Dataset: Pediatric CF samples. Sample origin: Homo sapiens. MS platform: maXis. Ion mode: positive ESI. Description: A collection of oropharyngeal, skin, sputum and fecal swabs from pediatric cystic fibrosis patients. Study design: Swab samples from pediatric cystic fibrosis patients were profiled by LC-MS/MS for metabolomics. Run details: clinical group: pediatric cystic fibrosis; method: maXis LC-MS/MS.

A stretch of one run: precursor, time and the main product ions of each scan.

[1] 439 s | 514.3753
89.0557	329
133.0820	999
134.0850	118
144.0750	84
155.1011	75
166.0860	76
175.0900	91
177.1088	688
183.2096	73
219.1194	65
221.1322	262
233.0746	86
265.1598	77
271.2606	74
283.1721	84
341.3009	60
377.2120	58
512.4727	85

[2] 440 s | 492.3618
87.0377	97
89.0540	148
133.0826	999
134.0872	91
155.0978	79
175.0945	70
177.1084	927
178.1107	144
221.1317	236
241.2156	65
283.1741	166
289.1624	86
309.1843	64
315.2864	88
333.1870	92
375.1974	70
377.2126	78
489.3596	68

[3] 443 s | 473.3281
89.0547	441
131.0686	106
133.0817	999
134.0853	274
144.0727	223
155.0950	123
175.0905	151
175.1455	126
177.1089	818
195.1189	104
201.1621	120
221.1363	286
283.1742	232
289.1561	199
333.1859	195
377.2114	183
471.1358	479
471.2905	118

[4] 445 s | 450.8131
89.0556	287
117.0878	205
133.0816	999
134.0880	101
166.0873	115
173.1292	479
177.1094	585
221.1368	238
241.2094	365
255.2092	289
265.1583	122
283.1703	285
289.1598	142
327.2271	163
333.1851	327
377.2173	244
413.2770	106
437.2378	133

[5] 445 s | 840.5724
89.0543	12
104.1037	10
133.0831	26
177.1098	31
178.1091	12
310.1953	10
363.2473	13
412.2882	17
547.3528	12
819.5792	15
836.6274	30
837.6338	16
840.5712	999

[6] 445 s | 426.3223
85.0241	58
89.0537	84
133.0819	339
151.1505	41
165.0900	205
175.1452	37
177.1083	235
221.1360	72
232.1272	35
239.1391	67
289.1607	79
324.3232	999
325.3254	292
333.1854	37
353.1972	45
375.2024	36
406.2572	49
424.1816	75

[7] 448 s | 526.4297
89.0550	316
111.1132	99
117.0857	69
133.0817	999
134.0840	69
177.1086	404
184.0697	432
195.1212	86
221.1358	150
239.1453	122
271.2563	54
283.1697	97
315.2887	71
327.1988	417
328.2065	67
465.3794	54
509.4033	252
510.4070	100

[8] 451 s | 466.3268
89.0553	36
97.0967	26
131.0830	34
133.0791	41
149.0612	27
155.0041	61
165.0874	41
166.0922	24
294.3129	999
295.3145	158
312.3216	144
313.3260	38
333.1977	38
339.2117	38
371.2053	52
392.2888	62
463.2985	55
464.3020	28

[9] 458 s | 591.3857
149.0634	16
153.0868	25
171.0054	17
179.1017	16
247.2171	18
273.2638	16
279.2305	19
301.2124	17
319.2231	21
371.2407	15
377.3094	17
411.3670	32
429.3688	17
477.2968	19
547.3454	38
589.3185	18
589.3928	410
591.3857	999

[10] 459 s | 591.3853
80.0554	20
109.1004	21
125.0975	18
126.9791	21
135.1257	18
337.1055	31
339.7152	18
354.2457	17
411.3562	26
531.3801	37
531.4075	29
533.2664	22
547.3533	39
548.3527	18
589.2850	21
589.3912	458
589.5088	23
591.3835	999

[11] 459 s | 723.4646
133.0815	19
143.0826	20
165.0875	17
184.0712	23
191.0666	16
219.1336	16
251.0735	19
261.1039	18
355.2789	34
356.2799	16
409.1636	21
445.2674	17
478.3088	16
601.3030	21
680.4299	16
720.4686	29
721.4971	217
723.4634	999

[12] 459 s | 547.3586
105.0284	25
131.0553	26
147.0900	33
155.1214	27
175.0659	27
201.1229	27
233.0726	33
277.0953	29
312.2672	25
319.1769	26
337.1016	250
337.2219	48
338.0957	44
408.6685	31
487.3587	104
544.3312	28
545.3646	677
547.3602	999

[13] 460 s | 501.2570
161.1228	89
215.0424	453
233.0503	79
269.0504	89
287.0628	87
319.1318	108
327.1265	89
345.1436	100
371.1203	235
372.1278	65
399.1874	199
400.1825	70
401.2001	165
427.1778	118
445.1923	599
446.1930	93
499.3620	73
501.2561	999

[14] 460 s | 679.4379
149.0539	11
164.9167	13
184.0635	18
243.0949	17
333.2960	19
337.1023	309
338.1046	82
339.1157	13
341.2712	11
355.2812	13
365.1322	595
366.1382	110
367.1327	26
421.3585	12
635.4014	11
677.3519	12
677.4697	158
679.4366	999

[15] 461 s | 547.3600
105.0657	31
109.0620	32
165.0883	46
233.0700	49
245.0502	30
251.0773	41
261.1079	30
271.1161	32
275.1053	39
277.0930	30
337.1015	269
487.3604	53
503.3270	87
529.3702	47
531.3231	39
544.3825	32
545.3641	999
547.3597	639

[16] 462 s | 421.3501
89.0561	62
105.0667	78
119.0799	60
134.9806	220
135.1135	39
147.1138	71
152.9907	565
159.1124	77
162.9755	395
163.9807	45
173.1263	45
175.1435	63
180.9852	999
187.1448	38
198.9971	116
201.1619	37
203.1768	35
217.1943	38

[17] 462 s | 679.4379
184.0690	113
243.0930	24
325.1992	40
333.3001	55
337.1022	429
338.1088	103
339.1075	24
356.2789	28
365.1344	945
366.1371	236
367.1377	40
389.1716	26
445.2241	66
635.4095	28
676.4532	24
677.4525	296
677.4739	303
679.4368	999

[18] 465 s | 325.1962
107.0434	142
133.1016	45
145.0982	48
147.9801	41
149.0232	45
151.0446	39
156.1745	39
165.0014	38
173.9767	44
184.2021	147
186.2190	999
187.2227	284
203.0547	41
219.0509	38
221.1503	47
256.0312	39
269.1341	165
325.1946	999

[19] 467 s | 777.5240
184.0729	13
355.2797	911
356.2829	185
357.2849	16
371.1574	11
389.1689	35
423.2513	15
424.2485	12
445.2303	999
446.2346	226
447.2365	29

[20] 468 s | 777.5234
180.9858	18
184.0686	25
315.0951	16
355.2793	928
356.2832	175
357.2833	28
389.1681	36
423.2532	12
424.2537	16
445.2297	999
446.2342	215
447.2405	35

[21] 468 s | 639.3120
133.0851	11
166.0945	16
177.1098	14
265.1857	15
299.1954	10
325.1949	999
326.1980	199
327.1991	34
337.1021	986
338.1039	190
339.1087	26
339.2832	12
343.2250	20
355.2173	11
355.2864	15
636.4145	15
637.3901	17

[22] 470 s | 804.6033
87.0400	181
89.0553	179
131.0648	183
133.0819	803
134.0852	190
177.1095	999
184.0702	363
197.2225	274
221.1347	288
265.1603	266
285.2782	402
355.2776	177
445.2315	377
503.2451	226
507.3040	171
787.5831	250
788.5879	214
804.6006	887

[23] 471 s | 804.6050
89.0556	234
131.0706	167
133.0821	999
161.1099	198
175.1004	223
177.1079	917
184.0696	446
191.0670	169
197.2220	225
499.1691	163
501.2581	340
503.2419	308
503.3239	182
508.3161	196
591.3494	181
787.5912	284
788.5855	169
804.6027	895

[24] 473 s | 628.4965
133.0808	174
149.0548	197
177.1102	80
261.1046	104
311.2531	144
312.2575	83
325.1961	999
326.1965	179
337.1028	690
338.1044	175
381.3491	82
395.3607	117
409.3431	85
410.3465	89
413.3764	162
427.3566	117
428.3605	97
611.4695	92

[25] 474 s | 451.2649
89.0540	106
103.0347	38
119.0682	44
124.0810	34
133.0955	43
149.0547	96
151.0695	33
153.9932	34
161.1252	47
173.0894	35
211.1457	34
235.1123	36
239.1441	50
245.0113	34
259.1785	34
395.1997	45
449.2778	102
451.2622	999

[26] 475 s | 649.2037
105.0273	26
149.0586	68
150.0591	24
151.0109	19
163.0712	35
163.1099	13
177.1077	21
184.0698	14
311.2479	26
337.1020	999
338.1075	112
355.2805	28
365.1355	59
527.1664	105
528.1701	27
585.4199	15
647.4116	81
649.2045	224

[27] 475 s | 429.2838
95.0811	42
119.0819	40
125.0568	198
135.1168	41
151.0731	310
152.0738	58
175.1443	62
179.0681	999
179.1006	40
180.0692	125
195.0636	69
197.0754	87
205.1231	48
207.0628	349
208.0657	51
225.0703	101
252.1477	45
311.2925	67

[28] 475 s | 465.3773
133.0816	173
135.0394	100
135.0739	137
137.0881	157
151.0723	226
165.0607	156
165.0883	999
166.0781	90
171.0371	96
177.1231	147
187.1084	139
193.0125	88
239.1441	99
243.2113	96
247.0784	140
290.1641	97
399.3105	94
463.2200	121

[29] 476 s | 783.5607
184.0701	436
185.0766	30
333.3018	14
337.1051	11
355.2794	999
356.2796	159
357.2857	29
365.1355	14
451.2167	12
451.2646	231
452.2685	67

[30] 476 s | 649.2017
105.0304	19
149.0562	194
150.0607	21
163.0721	19
311.2537	14
337.1025	999
338.1060	139
355.2796	33
365.1380	50
527.1695	54
528.1743	15
529.1752	20
647.4223	30
649.2028	767

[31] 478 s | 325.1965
91.0455	43
97.0954	43
98.0610	43
111.1025	46
135.1386	51
149.0579	38
156.8787	39
184.2037	65
185.2116	41
186.2182	999
187.2278	103
188.9212	38
207.0465	41
277.0917	43
308.2411	48
308.2891	130
309.2798	38
325.1922	59

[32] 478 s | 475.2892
85.0228	65
97.0237	46
113.0180	70
123.0032	448
125.0216	52
141.0144	999
142.0166	67
151.0005	86
159.0247	799
160.0309	57
169.0101	846
170.0152	46
187.0207	820
188.0251	43
197.0029	165
215.0156	140
225.0732	83
363.1642	40

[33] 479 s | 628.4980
89.0524	163
133.0822	496
149.0560	142
163.0712	215
177.1088	170
261.1071	765
262.1116	145
311.2525	160
312.2578	110
325.1964	345
337.1027	999
338.1062	407
409.1235	638
410.1245	119
411.3598	135
429.3709	165
507.1962	350
628.5025	130

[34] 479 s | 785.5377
89.0549	14
177.1104	14
184.0703	451
185.0714	24
272.0787	15
311.2524	33
326.3072	11
355.2790	43
445.2390	20
451.2614	13
497.2699	999
498.2748	233
499.2810	30
782.5707	24
783.5612	10
783.6056	13
785.5366	11

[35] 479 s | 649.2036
124.9995	15
149.0569	59
163.0737	48
309.2746	35
325.1954	155
326.1982	22
326.3015	185
327.3059	26
337.1021	999
338.1036	164
347.1929	20
348.1944	22
348.2882	39
361.2372	17
365.1313	107
527.1687	22
647.4407	36
649.2012	316

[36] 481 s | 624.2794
105.0285	206
149.0619	22
163.0719	999
164.0740	141
173.1292	34
177.1073	29
186.1326	28
311.2529	102
312.2604	40
325.1948	135
326.2007	26
337.1023	670
338.1046	97
388.2435	23
393.3467	53
409.1227	27
411.3573	40
429.3694	26

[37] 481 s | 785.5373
147.0744	17
149.0573	19
177.1035	16
184.0697	999
185.0723	102
241.1378	25
311.2564	16
337.1010	33
355.2768	54
356.2827	17
445.2370	27
468.2705	16
497.2722	160
498.2766	47
499.2676	25
782.5647	26
783.4963	23
783.5727	40

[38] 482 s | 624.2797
105.0293	240
149.0555	21
163.0717	999
164.0759	108
173.1294	20
207.0604	17
221.1311	21
259.2046	17
261.1094	25
311.2556	47
325.1965	135
337.1045	343
338.1089	61
338.2396	27
339.1114	19
411.3595	36
427.1658	20
475.3361	19

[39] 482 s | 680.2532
133.0832	30
184.0683	10
191.1013	10
221.1316	11
243.1000	27
337.1021	548
338.1049	121
339.1090	12
355.2838	34
355.3248	12
365.1337	999
366.1383	261
367.1415	30
395.3617	11
615.4218	15
677.3876	15
677.4794	96
678.4882	58

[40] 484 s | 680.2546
337.1017	414
338.1058	71
355.2782	31
356.2832	10
365.1338	999
366.1388	181
367.1395	32
367.2815	19
369.2956	11
615.4158	15
677.3674	11
677.4150	18
677.4792	153
678.4818	136

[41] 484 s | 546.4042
107.0808	32
131.0496	38
153.1236	30
165.0908	26
193.0441	29
193.1202	29
217.1239	32
228.1265	26
233.0745	41
245.1291	53
251.1286	61
267.1345	27
307.0427	26
337.1017	478
338.1113	41
543.3267	50
544.3918	60
546.4056	999

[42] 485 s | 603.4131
125.0909	129
131.0624	112
133.0831	345
165.0871	128
213.0502	129
261.1048	325
323.1886	186
325.1952	111
337.0903	105
365.1368	999
366.1322	274
368.1653	104
395.3673	136
543.2268	113
565.2539	116
594.9022	123
601.2900	110
601.4048	610

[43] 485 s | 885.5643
89.0579	61
128.0352	50
129.0903	55
171.1145	53
177.1038	48
229.1458	45
241.1388	50
257.0703	45
398.4707	60
414.3105	46
497.2767	77
499.3768	55
583.3083	47
605.4736	46
864.5853	86
882.6472	57
883.4202	63
885.5721	999

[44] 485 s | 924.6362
133.0851	63
239.1502	22
337.0971	22
337.2735	64
359.2183	29
427.3608	23
441.2419	26
489.2560	23
498.2873	32
500.3871	27
682.0861	27
767.4564	22
907.6210	197
908.6135	112
909.6241	46
922.0098	999
922.9403	25
923.0179	235

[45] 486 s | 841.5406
142.0207	79
184.0720	81
249.1434	54
296.1856	60
365.1339	152
367.1123	63
369.3016	50
407.1777	77
415.3238	71
432.3094	63
455.1531	53
495.2546	63
497.2567	65
526.3022	51
539.2946	60
781.4001	92
839.5110	91
841.5328	999

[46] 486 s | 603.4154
133.0814	128
151.0105	114
163.0806	119
169.0185	95
177.1112	184
311.2524	93
323.1912	125
337.1078	190
338.1028	97
357.2213	97
365.1335	999
366.1337	278
433.1854	114
455.1586	89
494.3089	90
521.2468	152
597.3733	144
601.4261	243

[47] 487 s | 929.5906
211.1222	47
283.1618	48
337.1030	543
337.2725	173
338.1149	138
341.3040	56
429.2308	51
499.3791	141
500.4038	51
502.4687	53
642.0524	59
690.0373	58
879.5224	48
908.6193	92
909.6054	85
910.6122	62
927.4426	69
929.5922	999

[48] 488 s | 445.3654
123.0747	85
125.0554	157
125.0915	440
135.0765	104
137.0918	111
151.0720	920
152.0763	145
161.0544	149
165.0880	753
169.0814	107
179.0658	643
179.1029	148
180.0723	106
197.0787	521
198.0782	95
207.0632	316
225.0727	999
443.3322	492

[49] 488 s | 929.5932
89.0591	52
133.0824	59
151.1047	66
229.2091	68
333.2005	49
337.1044	566
338.0991	107
365.1379	58
451.2652	97
497.3534	58
499.3789	210
501.2675	52
536.2651	76
540.0252	49
615.4136	55
908.6039	165
927.4858	100
929.5933	999

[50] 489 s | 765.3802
133.0813	17
184.0666	12
185.0769	10
337.1025	301
338.1050	65
395.2082	13
449.2478	13
451.2639	999
452.2673	233
453.2712	29

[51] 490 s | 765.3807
133.0804	24
177.0991	11
184.0697	56
221.1340	12
223.1298	12
337.1019	328
337.2646	11
338.1090	52
365.1338	14
451.2643	999
452.2695	213
453.2743	25
761.4968	10
762.4813	16

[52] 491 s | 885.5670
117.0904	38
131.0444	40
153.0871	39
261.1065	40
338.1071	40
399.2797	61
404.2243	40
407.2416	39
422.1702	45
545.2746	47
553.2805	45
571.2832	65
618.2950	40
724.4249	44
864.5901	43
882.4060	71
883.5537	47
885.5695	999

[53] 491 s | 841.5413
175.0904	44
177.1070	36
233.0758	74
251.1954	35
337.1129	37
355.2004	38
367.1084	72
369.2950	35
376.1996	36
413.3072	56
415.2502	38
451.2706	56
495.2746	43
497.2721	46
501.3553	53
533.3857	40
839.4690	50
841.5366	999

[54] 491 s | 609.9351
117.0877	999
165.0857	166
175.1300	719
233.1694	431
291.2141	397
313.1987	259
325.1977	178
331.2134	233
337.1016	317
349.2584	300
365.1306	217
390.2548	240
395.3667	967
411.3622	166
447.2977	282
505.3431	335
607.4102	159
608.3752	578

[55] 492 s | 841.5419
149.0558	43
233.0764	62
261.2118	55
283.1669	47
323.0934	81
337.1000	74
365.1368	51
368.1099	45
369.2963	67
413.3237	68
429.2538	41
445.0230	43
495.2539	54
496.3342	42
497.2871	77
526.3640	74
838.5546	46
841.5406	999

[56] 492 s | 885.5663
163.0714	59
224.0878	42
277.0650	39
383.2309	42
512.2567	40
575.4755	58
583.5421	45
584.0598	52
587.2960	50
613.4069	40
631.4003	40
655.4102	40
864.5837	109
865.5882	65
866.5867	46
882.4762	46
883.5630	40
885.5716	999

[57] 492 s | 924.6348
141.1636	28
161.1150	26
165.0882	24
273.2433	43
337.1016	42
337.2711	24
355.1979	23
411.3607	24
421.3468	23
497.2839	58
635.3798	23
907.6118	246
908.6171	112
909.6119	33
921.5379	38
921.5923	31
922.0099	999
923.0154	275

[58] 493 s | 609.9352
99.0756	277
117.0860	550
118.0916	240
157.1198	397
175.1287	574
233.1705	999
291.2005	224
331.2076	249
389.2467	231
412.3649	210
447.2866	221
465.3420	249
483.3512	286
505.3431	490
562.3656	214
563.3782	291
607.3997	327
608.3788	488

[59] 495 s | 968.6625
87.0386	64
141.1602	68
177.1078	70
185.1852	97
273.2406	164
411.3629	127
459.2728	64
502.2659	74
528.2511	72
591.3536	90
679.4093	90
724.4199	65
951.6369	999
952.6496	499
953.6558	166
954.6606	70
965.6215	99
966.6267	84

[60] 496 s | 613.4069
109.0964	71
111.0782	83
184.0712	73
273.0523	71
294.1385	95
295.2890	93
313.1924	80
327.2318	80
339.0699	72
366.1407	74
386.2671	69
416.3687	101
505.3286	92
527.3492	97
527.4996	72
571.4518	71
611.4237	157
613.4097	999

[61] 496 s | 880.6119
85.0959	169
133.0814	210
141.1637	202
169.0194	81
184.0720	245
185.1835	91
219.1180	97
223.1596	79
229.2142	99
230.2088	118
273.2366	111
537.2703	84
863.5115	85
863.5891	999
864.5863	468
865.6047	148
877.5845	135
878.5068	84

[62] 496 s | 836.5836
89.0547	164
141.1594	228
169.0207	140
177.1201	103
185.1184	97
229.2135	107
309.2751	114
365.1396	361
371.2123	139
495.2500	326
495.2846	231
523.2888	197
525.3094	105
777.3669	102
819.5593	999
820.5673	359
833.5349	140
834.5317	139

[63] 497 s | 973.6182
133.0836	49
311.8529	34
369.3477	35
411.3604	42
436.2077	37
497.2448	34
499.3778	35
507.3206	38
514.3309	40
576.3920	34
643.3959	57
660.6331	45
680.4151	36
714.9405	41
951.6448	38
952.6447	169
953.6532	70
973.6185	999

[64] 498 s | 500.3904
111.1116	465
121.0606	469
133.0837	999
147.1108	507
149.0924	625
151.0718	461
165.0867	724
173.1240	450
175.1138	549
189.1060	507
227.1232	465
238.0938	484
297.2393	541
333.2769	496
483.2986	438
497.3598	717
498.2856	579
498.3526	721

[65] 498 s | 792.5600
133.0820	242
141.1608	150
177.1081	195
184.0710	293
273.2432	140
274.2394	130
319.1161	123
337.1035	564
365.1386	129
477.2339	349
478.2262	123
479.2592	766
480.2676	197
483.3048	99
775.5304	999
776.5306	413
789.4797	130
790.5359	115

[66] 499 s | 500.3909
85.0975	317
108.0840	368
121.0575	999
163.0705	554
163.1429	523
165.0630	425
165.0886	545
205.1918	505
209.1184	685
240.9987	428
245.1501	348
289.2486	437
315.1811	317
335.2950	314
443.3305	322
455.1794	308
497.3253	500
498.2661	345

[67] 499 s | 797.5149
133.0820	58
167.1406	36
184.0690	138
279.0559	39
337.1019	149
411.1372	69
445.3084	60
479.2621	43
481.3499	35
483.3808	39
485.3499	34
489.3362	43
495.2481	86
507.2652	35
533.3641	48
538.5071	34
795.4167	48
797.5146	999

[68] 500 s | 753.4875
141.1606	51
177.0294	98
177.1113	52
184.0705	256
279.0601	45
288.0657	45
299.1820	49
337.1039	191
338.0984	49
367.1187	57
437.2494	67
437.3070	72
445.3124	88
446.3095	65
449.3046	71
632.4163	71
751.4985	84
753.4895	999

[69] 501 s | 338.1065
91.0504	19
119.0824	19
123.1114	21
127.0346	20
131.9717	25
150.0882	151
152.1070	74
165.0879	21
182.1203	29
194.0356	24
194.0765	20
195.0845	246
196.0904	56
209.1052	21
224.1244	999
225.1278	184
226.1308	46
336.2488	148

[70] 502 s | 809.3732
125.0555	50
133.0839	55
184.0686	590
337.1022	340
338.1072	55
339.1137	46
349.2697	50
365.1325	93
393.1896	64
493.2531	48
493.3352	50
495.2556	999
496.2536	284
497.2608	196
498.2821	46
790.5614	66
805.5615	55
806.5604	46

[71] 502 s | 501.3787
105.0355	19
121.0622	55
133.0809	42
161.0929	30
163.1059	20
165.0860	52
203.1800	19
249.1891	24
289.2457	24
297.2354	21
333.1979	25
385.1450	23
442.2138	76
498.2752	108
499.2794	36
499.3309	37
499.3761	57
501.3749	999

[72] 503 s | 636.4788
117.0863	205
133.0811	117
150.1325	57
157.1189	106
175.1302	420
201.1056	82
233.1716	121
291.2148	100
325.1964	848
326.2101	70
337.1005	999
338.1066	68
395.2408	56
407.2939	73
425.3081	72
447.2893	163
633.4183	104
634.4573	106

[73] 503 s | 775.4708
133.0821	46
169.0225	45
175.1306	35
184.0708	111
185.0739	60
221.1345	51
311.1935	37
317.1596	48
337.1080	61
349.2780	35
365.1328	40
420.2317	33
449.3006	87
459.3205	34
465.2992	35
465.3351	39
773.5061	52
775.4670	999

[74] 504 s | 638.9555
99.0741	78
117.0850	246
175.1299	205
233.1696	182
291.2123	109
292.2114	35
325.1942	788
325.2700	78
326.1960	67
337.1013	999
338.1069	92
339.2957	39
411.3604	44
447.2919	86
505.3412	37
563.3749	49
637.3548	57
637.4252	122
